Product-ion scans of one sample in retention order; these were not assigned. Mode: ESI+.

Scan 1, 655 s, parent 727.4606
158.9632 = 0.11, 177.0945 = 0.07, 205.1608 = 0.08, 205.1979 = 0.07, 226.9481 = 0.14, 252.8774 = 0.09, 265.9761 = 0.08, 308.2254 = 0.07, 321.1302 = 0.07, 362.9244 = 0.10, 366.9120 = 0.07, 451.2000 = 0.07, 465.2480 = 0.07, 498.9156 = 0.07, 586.7083 = 0.07, 592.8046 = 0.07, 685.4295 = 0.37, 686.4443 = 0.09, 724.2305 = 0.07, 724.5068 = 0.09, 725.4022 = 0.13, 727.4589 = 1.00

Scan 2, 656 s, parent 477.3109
127.1465 = 0.37, 169.0399 = 0.36, 175.0113 = 0.35, 177.1130 = 0.35, 184.8870 = 0.44, 195.1367 = 0.34, 196.9952 = 0.35, 270.9760 = 0.35, 312.0730 = 0.37, 342.1236 = 0.37, 441.2547 = 0.44, 441.3467 = 0.41, 458.2652 = 0.42, 459.2788 = 0.69, 460.4019 = 0.31, 474.3528 = 0.35, 474.4591 = 0.83, 475.2200 = 0.31, 475.3163 = 0.61, 475.3578 = 0.45, 475.4679 = 0.48, 477.3126 = 1.00

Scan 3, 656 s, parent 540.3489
111.1147 = 0.09, 122.0956 = 0.12, 158.9652 = 0.11, 188.1622 = 0.10, 212.1091 = 0.09, 226.9470 = 0.16, 266.9684 = 0.11, 270.9771 = 0.17, 341.2133 = 0.16, 351.2281 = 0.28, 405.8563 = 0.09, 494.5310 = 0.14, 495.5468 = 0.13, 495.8691 = 0.10, 507.3120 = 0.14, 536.5731 = 0.11, 537.3387 = 0.10, 537.5827 = 0.23, 538.2497 = 0.13, 538.3315 = 0.10, 538.5875 = 0.36, 540.3462 = 1.00

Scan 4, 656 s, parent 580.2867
147.9772 = 0.09, 155.1076 = 0.10, 207.0247 = 0.14, 213.0133 = 0.10, 222.2184 = 0.10, 226.9506 = 0.14, 231.0463 = 0.15, 261.0762 = 0.11, 344.1848 = 0.09, 345.1860 = 0.10, 391.1705 = 1.00, 392.1767 = 0.41, 393.1670 = 0.61, 394.1707 = 0.13, 394.2414 = 0.10, 441.3071 = 0.09, 447.9394 = 0.09, 469.9347 = 0.09, 470.8713 = 0.09, 536.5754 = 0.10, 537.5806 = 0.12, 580.2892 = 0.12

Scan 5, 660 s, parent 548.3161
142.0617 = 0.35, 155.0340 = 0.35, 157.1373 = 0.36, 207.1565 = 0.32, 209.1144 = 0.41, 252.0733 = 0.32, 277.0370 = 0.35, 298.3099 = 0.41, 298.3512 = 0.38, 301.2143 = 0.32, 307.1873 = 0.35, 340.1412 = 0.42, 345.0234 = 0.38, 346.0164 = 0.36, 359.2088 = 0.35, 481.2599 = 0.69, 494.3116 = 0.32, 545.3915 = 1.00, 545.5832 = 0.35, 546.2015 = 0.33, 546.4110 = 0.74, 548.3192 = 0.72

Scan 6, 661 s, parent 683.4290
158.9626 = 0.05, 172.1132 = 0.09, 183.1473 = 0.07, 184.0371 = 0.05, 220.1038 = 0.05, 226.9486 = 0.09, 226.9943 = 0.05, 233.1212 = 0.06, 271.0518 = 0.06, 271.1436 = 0.06, 283.2622 = 0.05, 325.1282 = 0.05, 379.2756 = 0.07, 394.1884 = 0.05, 410.0413 = 0.05, 463.2492 = 0.06, 481.8817 = 0.07, 610.3817 = 0.05, 667.5236 = 0.06, 680.5892 = 0.05, 681.4230 = 0.07, 683.4368 = 1.00

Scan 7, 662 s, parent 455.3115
181.1356 = 0.02, 184.8900 = 0.02, 189.0156 = 0.02, 208.1256 = 0.02, 244.0874 = 0.02, 249.9180 = 0.02, 252.8744 = 0.02, 293.2380 = 0.02, 308.9649 = 0.02, 320.8699 = 0.02, 327.8604 = 0.02, 389.1705 = 0.02, 413.2570 = 0.03, 413.9343 = 0.02, 425.2043 = 0.02, 452.4878 = 0.04, 452.5226 = 0.02, 453.2103 = 0.03, 453.2851 = 0.04, 453.4925 = 0.03, 453.7974 = 0.03, 455.3147 = 1.00

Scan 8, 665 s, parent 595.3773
130.1098 = 0.07, 181.1150 = 0.07, 184.8967 = 0.10, 185.8884 = 0.08, 252.8752 = 0.10, 257.1413 = 0.08, 260.0693 = 0.09, 266.2867 = 0.08, 288.9168 = 0.07, 294.9392 = 0.12, 388.8590 = 0.12, 403.2121 = 0.07, 407.1816 = 0.08, 456.3171 = 0.13, 459.8978 = 0.08, 525.2903 = 0.14, 526.2948 = 0.10, 563.8524 = 0.07, 592.6180 = 0.07, 593.3642 = 0.09, 593.5399 = 0.08, 595.3833 = 1.00

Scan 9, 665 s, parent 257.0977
129.9849 = 0.08, 161.0984 = 0.08, 169.0517 = 0.08, 174.1057 = 0.07, 189.0871 = 0.10, 195.1188 = 0.07, 230.1473 = 0.08, 255.1222 = 0.08, 257.1009 = 1.00

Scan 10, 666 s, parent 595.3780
163.0569 = 0.06, 203.1271 = 0.07, 211.1313 = 0.07, 214.1183 = 0.07, 226.9521 = 0.15, 253.8686 = 0.07, 254.2809 = 0.06, 294.9418 = 0.06, 320.1142 = 0.07, 320.8637 = 0.07, 335.2531 = 0.06, 346.7802 = 0.07, 357.1509 = 0.06, 362.9283 = 0.10, 367.2853 = 0.06, 456.8234 = 0.07, 525.2806 = 0.24, 551.3821 = 0.07, 576.4205 = 0.06, 592.3422 = 0.12, 593.3911 = 0.07, 595.3834 = 1.00

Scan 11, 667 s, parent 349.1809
151.0956 = 0.04, 218.1690 = 0.03, 233.0518 = 0.03, 247.2291 = 0.04, 265.9593 = 0.06, 308.9801 = 0.03, 312.0307 = 0.03, 318.1663 = 0.06, 347.1388 = 0.02, 347.1707 = 0.15, 347.2067 = 0.04, 349.1834 = 1.00

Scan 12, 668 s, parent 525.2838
108.0825 = 0.06, 184.8860 = 0.07, 221.9711 = 0.08, 226.9648 = 0.07, 252.8735 = 0.10, 254.2779 = 0.06, 270.3079 = 0.07, 282.3125 = 0.07, 312.3260 = 0.10, 314.0798 = 0.10, 320.8568 = 0.12, 365.8910 = 0.07, 455.3150 = 0.37, 456.3139 = 0.09, 457.3221 = 0.07, 458.4487 = 0.08, 465.2440 = 0.06, 522.5926 = 0.49, 523.3653 = 0.06, 523.5560 = 0.25, 523.5964 = 0.37, 525.2881 = 1.00

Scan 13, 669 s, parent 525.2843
120.9898 = 0.06, 142.0550 = 0.05, 151.1372 = 0.06, 169.9432 = 0.06, 192.1342 = 0.06, 231.0512 = 0.06, 270.3150 = 0.10, 291.2288 = 0.05, 326.3515 = 0.07, 337.1616 = 0.06, 388.8566 = 0.08, 390.8541 = 0.06, 411.2278 = 0.06, 429.3192 = 0.07, 455.3125 = 0.27, 459.2885 = 0.05, 473.3310 = 0.05, 522.3048 = 0.07, 522.5925 = 0.45, 522.8002 = 0.08, 523.5993 = 0.35, 525.2864 = 1.00

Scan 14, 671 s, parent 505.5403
122.1003 = 0.41, 132.9836 = 0.39, 133.0822 = 0.68, 155.1017 = 0.43, 174.9843 = 0.40, 184.8897 = 0.69, 186.8953 = 0.41, 217.0919 = 0.54, 244.1229 = 0.48, 246.1074 = 0.48, 248.0843 = 0.40, 252.2672 = 0.43, 270.3129 = 0.64, 281.0504 = 0.42, 285.3401 = 0.41, 437.2323 = 0.66, 438.2427 = 0.44, 441.2976 = 0.39, 491.2747 = 0.39, 503.2878 = 0.82, 503.3924 = 0.59, 505.5465 = 1.00

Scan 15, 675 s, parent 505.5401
121.1059 = 0.35, 172.1163 = 0.54, 204.0842 = 0.31, 239.2566 = 0.41, 246.0962 = 0.56, 248.1063 = 0.31, 252.8738 = 0.31, 254.2812 = 0.45, 265.9687 = 0.54, 270.9708 = 0.32, 300.0002 = 0.75, 318.0023 = 0.64, 320.8630 = 0.34, 342.2067 = 0.33, 436.7690 = 0.33, 437.2334 = 0.76, 437.3223 = 0.33, 438.2318 = 0.32, 441.2964 = 0.70, 503.2798 = 1.00, 503.3222 = 0.33, 505.5409 = 0.78

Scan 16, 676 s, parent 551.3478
130.0036 = 0.07, 222.0991 = 0.07, 232.1327 = 0.08, 237.9873 = 0.07, 244.1354 = 0.07, 265.9630 = 0.11, 298.9167 = 0.07, 309.1206 = 0.07, 340.3596 = 0.10, 343.1501 = 0.08, 406.2199 = 0.08, 441.2186 = 0.17, 442.2177 = 0.21, 481.2673 = 0.21, 482.2680 = 0.11, 497.2801 = 1.00, 498.2856 = 0.22, 499.2850 = 0.09, 503.2353 = 0.11, 549.3487 = 0.07, 549.5884 = 0.09, 551.3538 = 0.75

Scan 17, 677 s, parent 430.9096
111.1202 = 0.04, 129.9875 = 0.03, 149.0227 = 0.03, 158.9641 = 0.19, 177.1096 = 0.05, 184.8863 = 0.06, 201.0481 = 0.04, 226.9519 = 1.00, 227.9512 = 0.05, 243.1380 = 0.05, 293.1752 = 0.03, 303.0694 = 0.03, 361.0731 = 0.03, 361.8865 = 0.03, 362.9288 = 0.05, 415.2573 = 0.09, 428.2831 = 0.04, 429.1660 = 0.04, 429.1826 = 0.05, 429.2382 = 0.04, 429.3135 = 0.19, 429.3936 = 0.04

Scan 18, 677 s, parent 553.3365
98.0337 = 0.06, 116.9916 = 0.07, 175.0921 = 0.07, 283.3199 = 0.14, 351.2342 = 0.06, 352.8966 = 0.13, 385.1489 = 0.10, 441.2190 = 0.12, 441.2677 = 0.08, 442.2299 = 0.06, 465.2496 = 0.07, 486.7813 = 0.06, 497.2772 = 1.00, 498.2812 = 0.30, 507.5317 = 0.07, 508.5414 = 0.14, 539.4024 = 0.08, 550.6364 = 0.17, 551.3578 = 0.66, 551.4575 = 0.07, 551.6259 = 0.23, 551.8239 = 0.07

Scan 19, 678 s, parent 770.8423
122.0969 = 0.09, 226.9511 = 1.00, 227.9566 = 0.12, 244.1569 = 0.10, 259.1691 = 0.11, 265.9594 = 0.08, 280.9935 = 0.08, 294.9395 = 0.14, 296.0847 = 0.09, 321.1300 = 0.08, 342.8637 = 0.09, 362.9255 = 0.47, 369.2447 = 0.08, 381.2401 = 0.08, 430.9105 = 0.26, 469.9257 = 0.14, 498.9009 = 0.27, 566.8961 = 0.35, 599.8251 = 0.08, 634.8723 = 0.37, 702.8616 = 0.09, 770.8456 = 0.10

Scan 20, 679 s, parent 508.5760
116.0515 = 0.02, 172.1165 = 0.08, 188.1009 = 0.03, 204.0887 = 0.03, 226.9454 = 0.05, 257.2990 = 0.03, 265.9609 = 0.03, 299.9968 = 0.04, 301.9924 = 0.03, 303.1523 = 0.02, 318.0083 = 0.07, 320.0054 = 0.04, 327.9969 = 0.02, 436.9431 = 0.03, 437.2361 = 0.03, 441.2957 = 0.10, 469.3293 = 0.11, 470.3325 = 0.03, 505.3010 = 0.03, 505.5401 = 0.05, 506.5493 = 0.11, 508.5794 = 1.00

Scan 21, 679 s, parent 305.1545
129.9874 = 0.04, 149.0405 = 0.04, 268.2650 = 0.04, 292.7690 = 0.05, 303.1087 = 0.11, 303.1392 = 0.04, 305.1567 = 1.00

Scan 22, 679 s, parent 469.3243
156.1380 = 0.06, 172.1166 = 0.09, 173.1201 = 0.07, 175.0182 = 0.06, 226.9525 = 0.19, 228.9477 = 0.07, 252.0614 = 0.08, 265.9606 = 0.32, 266.9694 = 0.06, 268.9514 = 0.06, 329.1658 = 0.07, 330.1824 = 0.06, 336.9325 = 0.09, 343.1951 = 0.07, 354.9469 = 0.07, 381.7956 = 0.07, 383.1538 = 0.06, 398.2214 = 0.08, 464.0899 = 0.08, 466.5259 = 0.10, 467.5343 = 0.13, 469.3291 = 1.00

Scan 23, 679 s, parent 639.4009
128.9504 = 0.05, 211.0908 = 0.05, 233.1247 = 0.05, 255.2341 = 0.06, 265.9634 = 0.11, 296.9102 = 0.06, 298.0256 = 0.06, 300.9697 = 0.06, 337.0664 = 0.05, 359.1506 = 0.06, 363.2843 = 0.05, 401.9249 = 0.06, 432.9094 = 0.05, 467.1300 = 0.06, 486.4166 = 0.05, 498.9089 = 0.09, 503.9200 = 0.05, 566.8718 = 0.06, 569.3122 = 0.15, 636.3558 = 0.05, 637.3984 = 0.10, 639.4055 = 1.00

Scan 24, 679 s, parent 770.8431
122.0962 = 0.10, 123.1001 = 0.12, 156.1390 = 0.18, 158.9619 = 0.16, 226.9509 = 1.00, 227.9718 = 0.12, 244.1162 = 0.10, 270.9836 = 0.15, 298.8575 = 0.10, 362.9286 = 0.43, 430.9197 = 0.42, 442.2977 = 0.10, 498.9005 = 0.38, 555.2720 = 0.10, 566.8824 = 0.23, 567.0045 = 0.11, 568.9062 = 0.16, 634.8718 = 0.35, 635.9029 = 0.12, 702.8666 = 0.12, 768.5090 = 0.15, 770.8458 = 0.16

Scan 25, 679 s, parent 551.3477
108.0704 = 0.11, 122.1020 = 0.11, 144.0900 = 0.09, 168.0986 = 0.11, 199.0917 = 0.09, 209.2071 = 0.11, 226.9563 = 0.09, 229.1525 = 0.12, 241.0387 = 0.09, 258.1509 = 0.10, 297.1479 = 0.11, 416.9878 = 0.13, 465.2500 = 0.10, 470.3267 = 0.12, 481.2610 = 0.36, 482.2696 = 0.15, 495.3444 = 0.09, 497.2731 = 0.22, 503.2948 = 0.11, 548.5737 = 0.25, 549.5789 = 0.16, 551.3524 = 1.00

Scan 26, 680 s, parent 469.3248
129.9897 = 0.03, 172.1146 = 0.03, 197.9814 = 0.03, 200.9620 = 0.04, 213.0353 = 0.03, 226.9468 = 0.07, 265.9595 = 0.10, 270.0574 = 0.03, 284.2986 = 0.03, 397.1262 = 0.03, 397.8919 = 0.03, 408.1384 = 0.03, 432.2339 = 0.04, 436.2863 = 0.03, 443.2887 = 0.03, 450.3510 = 0.03, 466.2720 = 0.04, 466.5363 = 0.06, 467.2442 = 0.04, 467.3559 = 0.04, 467.5396 = 0.10, 469.3278 = 1.00

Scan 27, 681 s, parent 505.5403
157.0330 = 0.17, 163.0290 = 0.19, 172.1141 = 0.57, 184.8875 = 0.23, 199.0890 = 0.20, 204.0926 = 0.26, 226.9533 = 0.18, 246.1021 = 0.24, 298.2284 = 0.18, 299.9976 = 0.25, 318.0056 = 0.24, 321.8684 = 0.39, 437.2329 = 0.51, 441.0710 = 0.27, 441.2993 = 0.28, 468.1790 = 0.29, 469.3196 = 0.23, 476.2663 = 0.19, 503.2795 = 0.24, 503.3219 = 0.33, 503.3504 = 0.41, 505.5438 = 1.00

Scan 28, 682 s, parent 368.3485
129.9865 = 0.07, 150.1285 = 0.07, 184.8933 = 0.09, 186.0107 = 0.07, 188.9944 = 0.09, 201.0367 = 0.07, 232.9728 = 0.09, 282.1520 = 0.07, 282.3158 = 0.59, 283.1824 = 0.07, 283.3216 = 0.18, 293.1198 = 0.06, 301.1848 = 0.07, 308.3265 = 0.29, 309.3404 = 0.07, 312.3259 = 0.07, 314.3902 = 0.09, 324.3262 = 0.30, 326.3452 = 0.55, 327.3397 = 0.18, 338.3354 = 0.06, 368.3527 = 1.00

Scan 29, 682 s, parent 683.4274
108.0787 = 0.06, 226.9544 = 0.14, 239.9555 = 0.05, 251.1146 = 0.05, 285.3162 = 0.05, 312.3049 = 0.05, 344.2208 = 0.06, 379.9161 = 0.07, 407.2184 = 0.05, 459.3225 = 0.05, 489.3528 = 0.05, 527.8779 = 0.06, 566.8888 = 0.07, 597.3174 = 0.05, 598.3879 = 0.06, 612.3413 = 0.05, 613.3343 = 0.08, 613.4843 = 0.06, 615.3142 = 0.05, 680.5024 = 0.05, 680.9747 = 0.05, 683.4318 = 1.00

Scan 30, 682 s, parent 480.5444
188.1009 = 0.05, 209.0316 = 0.05, 226.9502 = 0.05, 227.1897 = 0.07, 256.2597 = 0.05, 256.3000 = 0.08, 271.1278 = 0.05, 276.9352 = 0.05, 278.0970 = 0.09, 279.1018 = 0.08, 309.3054 = 0.05, 312.0827 = 0.11, 369.9866 = 0.05, 421.2267 = 0.05, 441.2967 = 0.25, 442.2933 = 0.08, 459.4505 = 0.06, 462.5053 = 0.05, 477.3067 = 0.07, 478.3836 = 0.05, 478.8712 = 0.06, 480.5509 = 1.00

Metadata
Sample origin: Cyanobacteria
Mass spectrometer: maXis
Preparation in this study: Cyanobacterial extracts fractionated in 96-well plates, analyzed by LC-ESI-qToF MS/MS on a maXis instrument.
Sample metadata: method: LC-ESI-qToF MS/MS, maXis
Title: Cyanobacteria
